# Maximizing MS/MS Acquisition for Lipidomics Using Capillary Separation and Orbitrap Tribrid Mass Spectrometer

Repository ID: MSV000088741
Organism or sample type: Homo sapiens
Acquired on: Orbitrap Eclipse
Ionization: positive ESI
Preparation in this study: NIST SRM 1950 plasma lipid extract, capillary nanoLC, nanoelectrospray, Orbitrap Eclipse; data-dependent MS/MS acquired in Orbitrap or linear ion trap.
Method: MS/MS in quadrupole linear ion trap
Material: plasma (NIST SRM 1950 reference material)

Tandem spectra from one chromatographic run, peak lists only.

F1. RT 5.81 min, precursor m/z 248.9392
{"ms2": {"56.989": 29,"58.935": 20,"69.033": 14,"118.045": 65,"123.027": 14,"133.072": 23,"160.156": 18,"161.051": 100,"191.148": 20,"193.125": 80,"203.039": 28,"220.995": 33,"226.063": 17,"231.072": 28}}

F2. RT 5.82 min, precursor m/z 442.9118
{"ms2": {"91.015": 42,"102.109": 30,"123.100": 19,"148.972": 24,"158.997": 30,"166.961": 18,"170.895": 81,"216.137": 23,"221.058": 60,"239.097": 100,"285.031": 24,"299.039": 30,"335.743": 20,"392.816": 17}}

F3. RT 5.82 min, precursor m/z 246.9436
{"ms2": {"56.921": 12,"59.004": 12,"80.993": 15,"90.991": 15,"100.097": 31,"102.069": 24,"135.009": 13,"145.088": 15,"162.983": 12,"176.991": 16,"187.033": 19,"190.955": 14,"218.833": 16,"224.035": 100}}

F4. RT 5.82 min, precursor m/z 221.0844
{"ms2": {"44.937": 5,"72.996": 19,"75.074": 9,"89.008": 4,"91.028": 21,"92.020": 5,"93.038": 8,"95.014": 3,"121.056": 4,"148.993": 100,"177.070": 7,"178.988": 4,"204.995": 14,"209.020": 9}}

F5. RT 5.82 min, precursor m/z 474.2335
{"ms2": {"90.975": 3,"123.126": 26,"134.013": 10,"159.018": 8,"175.953": 3,"202.910": 3,"216.053": 100,"220.151": 3,"226.886": 3,"242.224": 4,"260.098": 58,"298.110": 4,"337.856": 3,"356.067": 5}}

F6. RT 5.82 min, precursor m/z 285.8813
{"ms2": {"56.947": 37,"80.929": 55,"82.924": 40,"84.968": 37,"86.033": 100,"87.959": 35,"90.917": 44,"109.053": 39,"123.085": 56,"145.136": 72,"159.959": 40,"164.061": 39,"213.891": 66,"243.898": 44}}

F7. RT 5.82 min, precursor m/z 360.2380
{"ms2": {"62.042": 10,"73.050": 13,"80.955": 15,"83.974": 14,"99.002": 34,"100.054": 11,"115.044": 8,"123.134": 53,"159.048": 49,"163.058": 60,"184.172": 8,"216.131": 100,"219.971": 13,"260.039": 27}}

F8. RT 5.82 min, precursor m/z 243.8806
{"ms2": {"55.009": 18,"57.034": 19,"61.978": 18,"80.990": 22,"83.057": 27,"84.911": 40,"102.071": 100,"103.082": 35,"123.076": 31,"144.034": 21,"164.016": 41,"202.086": 28,"203.094": 16,"226.136": 15}}

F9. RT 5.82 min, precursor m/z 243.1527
{"ms2": {"56.984": 15,"57.978": 4,"61.993": 12,"67.047": 6,"81.059": 20,"84.055": 9,"85.030": 11,"102.138": 100,"123.060": 33,"128.105": 5,"143.032": 11,"145.078": 11,"193.157": 15,"202.048": 32}}

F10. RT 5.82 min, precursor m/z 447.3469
{"ms2": {"57.009": 27,"71.030": 30,"73.023": 20,"85.092": 37,"85.995": 26,"149.016": 100,"150.016": 58,"166.981": 22,"175.957": 21,"226.015": 16,"307.138": 16,"359.997": 25,"361.103": 16,"362.055": 32}}

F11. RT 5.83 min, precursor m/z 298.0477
{"ms2": {"72.985": 45,"81.039": 88,"90.979": 45,"114.987": 24,"123.060": 35,"161.981": 100,"164.030": 69,"215.965": 83,"226.017": 32,"226.959": 44,"228.033": 77,"280.057": 63,"281.992": 40,"283.958": 38}}

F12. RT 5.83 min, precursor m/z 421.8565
{"ms2": {"80.944": 46,"90.920": 78,"101.969": 37,"123.037": 47,"143.031": 54,"216.849": 58,"217.881": 100,"258.748": 37,"280.941": 36,"285.850": 76,"303.906": 42,"325.655": 48,"326.011": 74,"353.790": 55}}

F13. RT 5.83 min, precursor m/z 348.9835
{"ms2": {"56.996": 25,"82.947": 37,"90.990": 27,"144.828": 27,"146.987": 100,"211.081": 11,"212.768": 13,"215.063": 16,"228.998": 39,"246.871": 13,"264.720": 12,"270.895": 11,"290.992": 12,"303.045": 11}}

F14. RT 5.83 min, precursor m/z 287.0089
{"ms2": {"68.959": 39,"80.968": 32,"82.978": 74,"90.985": 58,"99.038": 100,"111.096": 30,"159.031": 20,"161.037": 24,"161.977": 23,"167.014": 42,"189.046": 46,"214.986": 70,"219.000": 24,"269.266": 20}}

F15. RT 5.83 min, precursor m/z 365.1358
{"ms2": {"80.887": 74,"91.007": 100,"102.072": 42,"123.153": 34,"144.982": 28,"160.992": 45,"170.792": 32,"189.053": 35,"193.039": 29,"202.078": 75,"228.961": 36,"244.941": 45,"296.744": 65,"297.056": 27}}

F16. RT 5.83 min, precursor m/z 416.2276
{"ms2": {"73.005": 5,"90.912": 3,"102.106": 4,"123.147": 39,"158.983": 10,"176.043": 4,"202.115": 38,"215.785": 4,"216.131": 100,"242.065": 3,"284.214": 5,"298.193": 3,"345.955": 6,"416.222": 62}}

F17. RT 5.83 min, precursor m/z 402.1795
{"ms2": {"91.070": 22,"98.969": 100,"100.088": 39,"166.968": 24,"171.123": 40,"221.080": 48,"222.067": 41,"225.100": 68,"226.029": 93,"227.878": 20,"238.947": 45,"240.023": 65,"296.077": 80,"299.905": 19}}

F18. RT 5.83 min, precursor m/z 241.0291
{"ms2": {"55.039": 20,"57.036": 44,"68.905": 38,"81.110": 21,"83.060": 34,"90.996": 59,"95.045": 17,"99.085": 15,"100.125": 30,"105.020": 100,"111.149": 21,"156.841": 20,"166.950": 20,"223.025": 34}}

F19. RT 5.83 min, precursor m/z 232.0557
{"ms2": {"84.927": 9,"90.923": 18,"99.101": 14,"150.005": 26,"165.997": 9,"173.999": 14,"176.037": 13,"193.777": 10,"194.118": 8,"201.933": 8,"204.054": 100,"206.053": 34,"222.024": 14,"230.129": 13}}

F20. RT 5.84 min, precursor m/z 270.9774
{"ms2": {"56.984": 12,"80.970": 17,"82.991": 10,"88.014": 15,"102.020": 17,"104.935": 65,"117.089": 12,"123.027": 20,"134.883": 100,"141.968": 27,"158.030": 10,"203.021": 14,"221.068": 11,"242.880": 21}}

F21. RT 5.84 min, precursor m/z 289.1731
{"ms2": {"64.918": 2,"81.036": 3,"90.969": 100,"99.038": 5,"148.089": 11,"162.925": 2,"166.017": 9,"168.877": 2,"202.064": 2,"220.970": 15,"271.156": 2}}

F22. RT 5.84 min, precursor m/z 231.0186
{"ms2": {"56.981": 32,"64.948": 62,"68.979": 25,"80.976": 25,"104.914": 26,"147.004": 30,"156.988": 29,"158.884": 25,"166.989": 36,"174.784": 30,"185.134": 41,"188.798": 34,"202.916": 36,"213.035": 100}}

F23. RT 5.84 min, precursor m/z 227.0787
{"ms2": {"54.975": 36,"73.013": 8,"83.038": 20,"84.949": 4,"90.943": 100}}

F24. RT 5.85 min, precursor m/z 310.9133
{"ms2": {"73.063": 26,"91.073": 25,"106.908": 8,"123.165": 4,"174.914": 5,"185.004": 4,"221.086": 83,"225.044": 45,"226.965": 4,"230.936": 3,"238.268": 8,"239.054": 100,"242.809": 24,"293.258": 3}}

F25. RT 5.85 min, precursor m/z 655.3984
{"ms2": {"123.122": 78,"202.078": 36,"216.136": 100,"298.335": 33,"313.157": 43,"421.486": 32,"463.841": 41,"485.312": 32,"498.494": 36,"499.160": 28,"533.355": 30,"548.467": 81,"567.371": 35,"569.999": 24}}

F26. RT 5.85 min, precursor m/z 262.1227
{"ms2": {"81.048": 13,"99.019": 25,"160.037": 10,"163.923": 14,"176.017": 12,"187.093": 10,"199.994": 10,"202.020": 100,"204.026": 44,"215.975": 15,"218.110": 13,"220.135": 78,"244.164": 32,"244.990": 8}}

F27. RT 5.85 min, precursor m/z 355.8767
{"ms2": {"72.974": 88,"74.038": 20,"81.003": 33,"91.046": 100,"123.136": 42,"184.032": 20,"202.096": 57,"259.942": 33,"269.953": 19,"284.984": 56,"285.986": 89,"287.924": 57,"328.085": 20,"355.881": 51}}

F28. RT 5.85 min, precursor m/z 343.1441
{"ms2": {"81.027": 12,"86.121": 11,"90.984": 27,"102.085": 14,"123.133": 21,"144.106": 25,"163.853": 9,"202.057": 23,"203.068": 100,"220.039": 39,"221.074": 35,"225.889": 10,"245.145": 7,"327.043": 11}}

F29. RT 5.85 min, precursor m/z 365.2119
{"ms2": {"80.938": 90,"82.917": 31,"90.871": 100,"123.057": 100,"142.992": 33,"160.978": 46,"170.977": 48,"188.981": 35,"193.098": 44,"202.068": 74,"229.042": 55,"244.812": 49,"296.881": 53,"346.152": 32}}

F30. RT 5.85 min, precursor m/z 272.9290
{"ms2": {"57.989": 42,"81.046": 23,"86.022": 33,"91.012": 100,"142.917": 48,"146.950": 27,"186.942": 23,"189.182": 23,"205.072": 40,"214.838": 44,"215.199": 36,"223.033": 31,"230.938": 25,"244.895": 86}}

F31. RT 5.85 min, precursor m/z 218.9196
{"ms2": {"77.033": 18,"81.028": 3,"82.928": 28,"90.961": 7,"94.994": 100,"100.949": 3,"105.043": 19,"121.154": 3,"140.954": 40,"159.116": 5,"176.944": 2,"200.966": 4,"202.041": 4,"203.142": 5}}

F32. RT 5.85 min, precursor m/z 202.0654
{"ms2": {"43.926": 6,"56.965": 5,"57.968": 3,"62.020": 44,"81.041": 3,"84.079": 9,"85.065": 8,"99.110": 7,"101.108": 3,"102.029": 100,"115.004": 2,"123.095": 8,"145.008": 14,"146.047": 4}}

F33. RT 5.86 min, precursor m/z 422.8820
{"ms2": {"80.922": 27,"82.936": 54,"91.000": 100,"123.131": 31,"158.937": 61,"170.933": 26,"202.122": 50,"216.107": 22,"218.775": 53,"219.098": 35,"226.934": 57,"286.911": 25,"300.005": 81,"308.910": 24}}

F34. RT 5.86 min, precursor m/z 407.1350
{"ms2": {"80.930": 29,"82.971": 15,"90.972": 18,"135.005": 100,"202.023": 16,"202.975": 26,"220.875": 20,"270.731": 62,"271.079": 66,"292.775": 20,"311.184": 18,"337.102": 14,"338.945": 20,"357.230": 14}}

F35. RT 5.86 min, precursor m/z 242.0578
{"ms2": {"56.958": 8,"80.940": 9,"85.978": 60,"98.946": 9,"114.066": 27,"123.121": 8,"126.062": 59,"157.912": 100,"159.954": 42,"164.014": 23,"175.914": 47,"213.964": 23,"216.031": 87,"233.906": 12}}

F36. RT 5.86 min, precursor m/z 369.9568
{"ms2": {"80.939": 11,"90.944": 57,"149.001": 57,"149.963": 38,"166.990": 67,"167.960": 49,"171.017": 14,"202.159": 18,"218.048": 12,"281.805": 10,"299.057": 34,"300.031": 100,"301.870": 12,"328.143": 19}}

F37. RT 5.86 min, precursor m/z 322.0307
{"ms2": {"80.977": 16,"84.120": 17,"90.936": 100,"102.049": 62,"123.145": 63,"143.010": 29,"145.090": 14,"164.066": 57,"193.113": 30,"201.887": 16,"202.214": 21,"216.147": 23,"225.936": 43,"259.962": 17}}

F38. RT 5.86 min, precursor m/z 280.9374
{"ms2": {"56.974": 18,"58.959": 17,"70.965": 12,"72.946": 43,"82.898": 77,"91.006": 71,"123.063": 22,"144.913": 56,"150.015": 14,"174.911": 14,"221.029": 30,"234.944": 12,"264.922": 40,"266.884": 100}}

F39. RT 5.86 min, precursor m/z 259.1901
{"ms2": {"86.055": 17,"127.937": 10,"128.950": 21,"129.943": 10,"142.024": 11,"156.969": 25,"158.832": 86,"166.885": 41,"182.972": 22,"185.051": 19,"191.085": 12,"213.034": 35,"214.976": 100,"231.036": 9}}

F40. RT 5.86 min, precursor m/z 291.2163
{"ms2": {"56.912": 100,"58.942": 38,"80.911": 49,"84.065": 36,"92.908": 28,"102.024": 26,"115.082": 30,"123.163": 41,"159.024": 30,"160.960": 27,"214.879": 30,"223.049": 28,"231.061": 33,"273.091": 34}}

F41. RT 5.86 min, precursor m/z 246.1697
{"ms2": {"61.944": 19,"68.954": 21,"73.066": 17,"84.072": 26,"99.019": 34,"100.989": 29,"102.037": 56,"115.098": 60,"144.976": 15,"164.036": 55,"188.999": 22,"204.067": 32,"205.127": 26,"246.168": 100}}

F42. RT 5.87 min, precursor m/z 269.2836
{"ms2": {"54.918": 26,"57.089": 6,"68.939": 5,"81.108": 5,"82.986": 5,"97.111": 2,"98.986": 100,"188.886": 5}}

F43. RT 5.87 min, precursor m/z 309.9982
{"ms2": {"56.912": 34,"58.991": 77,"80.957": 51,"90.909": 33,"101.032": 100,"102.108": 43,"145.077": 19,"163.941": 38,"193.165": 22,"202.111": 22,"202.992": 24,"260.228": 24,"265.172": 20,"291.992": 49}}

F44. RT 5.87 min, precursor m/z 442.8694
{"ms2": {"90.997": 48,"102.027": 14,"149.020": 22,"158.889": 29,"167.034": 28,"170.933": 59,"215.999": 19,"221.063": 73,"239.077": 100,"285.049": 18,"298.867": 14,"299.258": 8,"354.975": 19,"392.794": 15}}

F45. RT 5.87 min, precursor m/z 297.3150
{"ms2": {"54.962": 23,"56.929": 29,"68.994": 14,"71.001": 13,"73.003": 24,"81.059": 19,"91.003": 30,"97.028": 14,"111.058": 13,"225.016": 37,"226.046": 18,"226.986": 100,"229.033": 15,"283.128": 24}}

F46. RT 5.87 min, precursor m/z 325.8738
{"ms2": {"57.019": 30,"58.972": 100,"88.975": 39,"115.950": 23,"123.153": 26,"164.004": 49,"164.867": 23,"213.826": 24,"236.017": 24,"257.884": 53,"258.974": 89,"275.912": 66,"297.868": 32,"308.021": 48}}

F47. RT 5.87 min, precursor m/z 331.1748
{"ms2": {"83.001": 8,"86.077": 14,"90.991": 18,"99.008": 100,"108.014": 24,"134.947": 10,"164.989": 10,"189.021": 10,"195.018": 9,"202.963": 22,"214.898": 14,"270.853": 31,"272.892": 20,"302.819": 9}}

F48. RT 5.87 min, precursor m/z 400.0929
{"ms2": {"80.961": 9,"102.080": 11,"167.036": 6,"183.080": 8,"202.177": 14,"212.908": 8,"215.074": 34,"215.907": 6,"221.041": 7,"240.956": 32,"258.874": 100,"259.321": 10,"277.035": 12,"400.092": 25}}

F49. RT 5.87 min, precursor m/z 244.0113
{"ms2": {"54.987": 73,"56.914": 29,"73.020": 25,"80.986": 30,"84.925": 72,"102.060": 100,"103.065": 41,"104.026": 26,"123.106": 40,"144.006": 62,"159.878": 29,"163.989": 79,"202.029": 29,"226.116": 26}}

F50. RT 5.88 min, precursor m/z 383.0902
{"ms2": {"80.873": 8,"126.137": 30,"203.101": 34,"216.091": 37,"230.941": 14,"241.964": 100,"246.780": 12,"259.853": 19,"260.245": 13,"268.963": 13,"314.710": 7,"315.062": 18,"332.942": 9,"365.114": 7}}

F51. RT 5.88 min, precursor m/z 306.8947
{"ms2": {"80.936": 10,"90.963": 63,"99.109": 8,"123.074": 7,"142.998": 4,"148.826": 5,"158.970": 4,"164.971": 8,"165.844": 5,"171.058": 100,"218.965": 4,"238.925": 5,"278.876": 4,"289.090": 7}}

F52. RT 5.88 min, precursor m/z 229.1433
{"ms2": {"54.960": 6,"69.037": 15,"70.083": 3,"87.951": 5,"90.921": 5,"97.124": 3,"100.085": 100,"108.047": 5,"114.105": 8,"115.056": 9,"123.091": 3,"142.015": 4,"150.979": 3,"229.147": 49}}

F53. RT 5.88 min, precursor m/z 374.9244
{"ms2": {"80.931": 13,"91.012": 100,"99.060": 13,"158.929": 45,"170.963": 51,"201.965": 14,"203.051": 8,"215.949": 7,"248.975": 11,"270.954": 11,"306.917": 15,"324.890": 8,"347.032": 11,"357.037": 8}}

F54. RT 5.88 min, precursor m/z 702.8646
{"ms2": {"91.070": 12,"158.934": 16,"226.937": 100,"294.882": 21,"296.197": 5,"362.865": 31,"394.911": 4,"440.895": 5,"441.437": 7,"489.312": 4,"518.582": 5,"547.018": 6,"650.995": 4,"667.509": 4}}

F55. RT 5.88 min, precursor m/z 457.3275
{"ms2": {"80.977": 10,"83.998": 11,"102.032": 100,"184.122": 21,"202.013": 30,"246.114": 24,"285.143": 17,"334.772": 10,"335.188": 18,"357.229": 26,"384.774": 10,"386.447": 10,"406.771": 12,"407.235": 32}}

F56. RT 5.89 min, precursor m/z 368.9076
{"ms2": {"72.967": 6,"91.012": 10,"96.958": 6,"149.023": 85,"166.974": 84,"171.016": 5,"225.067": 8,"232.992": 11,"242.835": 4,"280.969": 19,"283.000": 9,"298.982": 100,"300.874": 20,"327.023": 21}}

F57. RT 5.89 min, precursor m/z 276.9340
{"ms2": {"57.013": 24,"80.981": 33,"82.928": 31,"90.987": 27,"99.027": 14,"141.050": 34,"156.876": 28,"158.919": 11,"171.151": 14,"172.998": 8,"175.065": 9,"179.168": 12,"221.191": 18,"235.160": 100}}

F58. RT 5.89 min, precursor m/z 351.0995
{"ms2": {"81.037": 43,"91.001": 33,"101.021": 44,"102.087": 62,"123.113": 73,"143.025": 27,"184.097": 31,"193.139": 18,"202.117": 86,"214.906": 22,"227.975": 100,"282.884": 18,"302.054": 16,"334.707": 23}}

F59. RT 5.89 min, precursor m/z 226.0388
{"ms2": {"54.949": 100,"56.985": 3,"68.908": 4,"79.006": 12,"81.038": 38,"95.015": 3,"99.064": 2,"104.996": 49,"117.000": 4,"147.091": 5,"165.032": 2,"197.123": 3,"209.000": 3}}

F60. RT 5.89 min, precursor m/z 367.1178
{"ms2": {"59.032": 4,"80.948": 5,"82.965": 3,"84.998": 14,"91.061": 6,"105.014": 4,"162.936": 2,"225.936": 47,"231.007": 6,"243.962": 100,"261.984": 4,"270.952": 7,"298.874": 8,"299.319": 2}}

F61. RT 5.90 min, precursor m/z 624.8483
{"ms2": {"158.826": 13,"216.901": 67,"221.028": 18,"222.095": 17,"225.031": 24,"226.885": 100,"239.110": 29,"240.028": 16,"295.065": 18,"296.083": 23,"299.126": 8,"352.741": 10,"353.111": 20,"369.105": 9}}

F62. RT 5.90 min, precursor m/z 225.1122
{"ms2": {"54.932": 7,"55.923": 3,"56.906": 5,"79.005": 4,"81.038": 2,"84.961": 100,"91.024": 22,"102.991": 14,"105.042": 4,"106.118": 4,"107.089": 16,"120.082": 18,"120.992": 3,"183.045": 4}}

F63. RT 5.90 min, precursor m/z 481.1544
{"ms2": {"80.919": 72,"82.918": 67,"90.953": 100,"158.934": 41,"208.876": 56,"216.922": 94,"218.844": 69,"226.947": 91,"276.809": 44,"288.822": 45,"298.166": 43,"301.112": 50,"344.970": 51,"413.096": 42}}

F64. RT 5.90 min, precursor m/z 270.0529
{"ms2": {"56.961": 30,"69.089": 11,"70.998": 14,"81.009": 21,"82.008": 12,"88.026": 19,"99.080": 100,"100.021": 82,"133.966": 32,"158.079": 15,"164.100": 71,"216.054": 14,"241.996": 15,"252.190": 10}}

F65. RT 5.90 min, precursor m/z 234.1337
{"ms2": {"54.996": 16,"57.009": 14,"84.014": 13,"84.963": 12,"89.084": 14,"102.040": 11,"111.023": 69,"123.129": 11,"147.086": 13,"155.066": 68,"173.001": 100,"198.933": 14,"216.040": 14,"217.124": 88}}

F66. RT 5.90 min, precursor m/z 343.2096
{"ms2": {"81.045": 16,"84.096": 6,"90.997": 14,"102.105": 7,"104.979": 6,"123.083": 18,"143.104": 11,"145.061": 8,"158.985": 7,"162.954": 12,"193.075": 6,"202.080": 72,"216.086": 7,"219.999": 100}}

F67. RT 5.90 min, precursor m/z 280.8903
{"ms2": {"73.015": 59,"80.999": 27,"82.922": 100,"90.979": 76,"144.922": 73,"150.931": 30,"174.829": 22,"208.780": 24,"213.102": 21,"221.005": 25,"222.744": 18,"226.874": 20,"265.006": 56,"267.088": 80}}

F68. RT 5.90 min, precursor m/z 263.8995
{"ms2": {"80.999": 7,"102.080": 5,"123.090": 6,"142.107": 2,"144.035": 3,"202.007": 6,"204.088": 43,"206.124": 4,"220.122": 5,"222.114": 100,"246.094": 2,"246.973": 3}}

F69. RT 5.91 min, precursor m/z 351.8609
{"ms2": {"80.950": 35,"84.051": 8,"90.960": 18,"99.106": 100,"102.043": 21,"123.067": 14,"142.964": 6,"184.235": 7,"202.039": 25,"203.059": 8,"225.935": 13,"229.187": 9,"285.186": 9,"335.003": 8}}

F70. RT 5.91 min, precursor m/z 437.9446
{"ms2": {"80.969": 26,"90.961": 80,"99.012": 24,"123.073": 26,"142.974": 25,"201.924": 25,"217.926": 41,"221.945": 24,"246.780": 27,"266.059": 26,"296.957": 27,"301.977": 26,"369.987": 100,"416.349": 24}}

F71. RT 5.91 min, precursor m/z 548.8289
{"ms2": {"82.873": 27,"91.044": 40,"158.848": 50,"217.065": 35,"218.892": 100,"227.007": 86,"276.985": 49,"314.781": 40,"366.897": 33,"394.758": 31,"412.874": 51,"430.890": 33,"434.888": 27,"481.026": 25}}

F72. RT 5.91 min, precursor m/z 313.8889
{"ms2": {"54.936": 44,"79.076": 3,"81.063": 30,"91.036": 100,"92.043": 45,"99.108": 7,"123.107": 5,"148.960": 33,"149.924": 23,"202.197": 3,"216.001": 6,"223.996": 4,"225.009": 57,"226.089": 5}}

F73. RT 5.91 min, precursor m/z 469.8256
{"ms2": {"91.029": 77,"184.230": 42,"208.862": 35,"265.828": 84,"275.720": 100,"287.284": 32,"318.950": 33,"333.728": 33,"334.112": 62,"334.760": 37,"351.883": 63,"355.963": 30,"401.476": 31,"402.169": 63}}

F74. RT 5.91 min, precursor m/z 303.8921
{"ms2": {"68.980": 26,"80.900": 35,"91.054": 37,"99.011": 38,"102.059": 20,"111.070": 100,"112.948": 34,"143.022": 23,"182.054": 23,"208.779": 24,"215.022": 21,"226.915": 21,"257.744": 17,"275.871": 20}}

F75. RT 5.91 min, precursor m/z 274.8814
{"ms2": {"57.038": 6,"64.957": 6,"80.916": 100,"90.935": 34,"102.069": 8,"149.091": 19,"202.135": 6,"211.075": 7,"212.810": 6,"214.904": 8,"219.110": 6,"231.221": 8,"246.746": 9,"257.080": 12}}

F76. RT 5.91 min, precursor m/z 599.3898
{"ms2": {"84.028": 10,"102.117": 39,"123.077": 16,"166.103": 16,"184.196": 84,"202.074": 6,"216.083": 70,"285.132": 9,"298.231": 100,"302.163": 13,"385.216": 44,"416.271": 6,"467.428": 8,"499.378": 34}}

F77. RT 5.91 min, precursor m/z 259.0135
{"ms2": {"85.952": 22,"128.982": 26,"129.941": 12,"139.003": 10,"142.017": 12,"156.958": 18,"158.949": 87,"166.847": 33,"182.985": 20,"184.974": 14,"212.983": 45,"214.994": 100,"231.066": 10,"241.042": 11}}

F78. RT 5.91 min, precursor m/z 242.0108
{"ms2": {"57.998": 6,"86.032": 58,"88.028": 6,"114.102": 22,"126.088": 64,"128.050": 5,"129.921": 6,"157.899": 100,"160.007": 42,"163.982": 18,"175.968": 50,"213.922": 23,"216.085": 82,"234.120": 10}}

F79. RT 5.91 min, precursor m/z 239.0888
{"ms2": {"56.976": 19,"73.026": 44,"82.968": 14,"88.998": 37,"91.040": 100,"95.067": 16,"105.058": 31,"123.110": 14,"133.044": 15,"148.905": 8,"163.013": 12,"171.034": 12,"210.981": 10,"221.088": 93}}

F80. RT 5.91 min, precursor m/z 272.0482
{"ms2": {"56.962": 14,"58.008": 100,"80.953": 14,"84.087": 18,"102.052": 14,"104.936": 7,"115.129": 7,"123.106": 33,"140.087": 11,"145.040": 10,"153.008": 9,"164.050": 39,"201.997": 14,"212.983": 9}}

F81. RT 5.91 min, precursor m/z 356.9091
{"ms2": {"73.107": 12,"81.030": 15,"90.933": 93,"123.118": 24,"143.144": 35,"158.987": 26,"184.167": 9,"202.195": 29,"216.115": 51,"220.918": 100,"250.223": 29,"286.971": 16,"288.982": 24,"298.998": 9}}

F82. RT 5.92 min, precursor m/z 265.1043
{"ms2": {"56.905": 30,"81.003": 85,"84.057": 34,"85.031": 36,"99.015": 74,"102.123": 100,"123.022": 54,"129.030": 33,"135.021": 30,"143.019": 28,"145.047": 92,"158.910": 57,"202.111": 52,"215.101": 31}}

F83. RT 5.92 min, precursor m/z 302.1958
{"ms2": {"57.944": 23,"81.093": 18,"84.051": 15,"90.942": 33,"99.027": 16,"102.142": 100,"103.114": 46,"122.994": 24,"202.085": 24,"203.159": 23,"215.052": 19,"235.060": 23,"245.006": 18,"285.135": 16}}

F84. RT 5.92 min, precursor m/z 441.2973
{"ms2": {"58.017": 5,"83.986": 3,"98.994": 100,"102.124": 31,"123.055": 11,"140.129": 20,"168.905": 6,"184.090": 14,"202.032": 5,"300.098": 4,"302.133": 8,"315.137": 12,"341.217": 16,"352.092": 49}}

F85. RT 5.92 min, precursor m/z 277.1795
{"ms2": {"58.025": 100,"84.014": 25,"99.024": 26,"102.092": 21,"115.016": 20,"123.033": 65,"142.130": 24,"145.087": 16,"158.985": 24,"171.144": 27,"202.139": 49,"216.183": 22,"236.008": 44,"258.112": 46}}

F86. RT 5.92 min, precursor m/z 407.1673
{"ms2": {"80.994": 5,"102.054": 7,"134.996": 29,"201.938": 4,"202.926": 10,"227.031": 4,"240.966": 5,"270.841": 30,"271.216": 7,"292.677": 6,"310.901": 5,"338.994": 9,"356.742": 4,"407.168": 100}}

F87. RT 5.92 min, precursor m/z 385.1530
{"ms2": {"73.009": 19,"91.041": 29,"102.016": 25,"148.948": 30,"166.953": 25,"221.061": 30,"223.011": 42,"225.071": 65,"226.037": 24,"227.019": 100,"238.854": 20,"241.024": 54,"246.026": 26,"300.897": 24}}

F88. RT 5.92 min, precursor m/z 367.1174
{"ms2": {"58.950": 17,"83.882": 11,"90.949": 17,"101.041": 100,"142.074": 12,"143.025": 13,"164.021": 13,"183.967": 14,"226.116": 12,"226.937": 16,"243.824": 12,"244.227": 18,"245.053": 33,"350.336": 12}}

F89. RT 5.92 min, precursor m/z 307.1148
{"ms2": {"56.922": 7,"81.094": 5,"91.033": 52,"99.082": 7,"102.048": 7,"121.115": 5,"144.946": 5,"164.106": 6,"170.909": 100,"186.956": 5,"238.967": 5,"247.079": 5,"249.038": 12,"289.015": 6}}

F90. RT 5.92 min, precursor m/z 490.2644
{"ms2": {"98.976": 32,"102.025": 76,"123.022": 29,"128.061": 6,"189.031": 9,"209.207": 6,"246.133": 100,"246.967": 8,"265.210": 10,"349.134": 12,"350.083": 8,"390.246": 32,"420.224": 11,"486.520": 8}}

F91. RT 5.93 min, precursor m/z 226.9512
{"ms2": {"55.012": 56,"69.022": 100,"80.936": 18,"83.019": 36,"88.053": 54,"91.012": 31,"95.106": 28,"102.097": 19,"104.946": 23,"108.101": 34,"114.113": 76,"115.066": 66,"142.111": 28,"151.029": 32}}
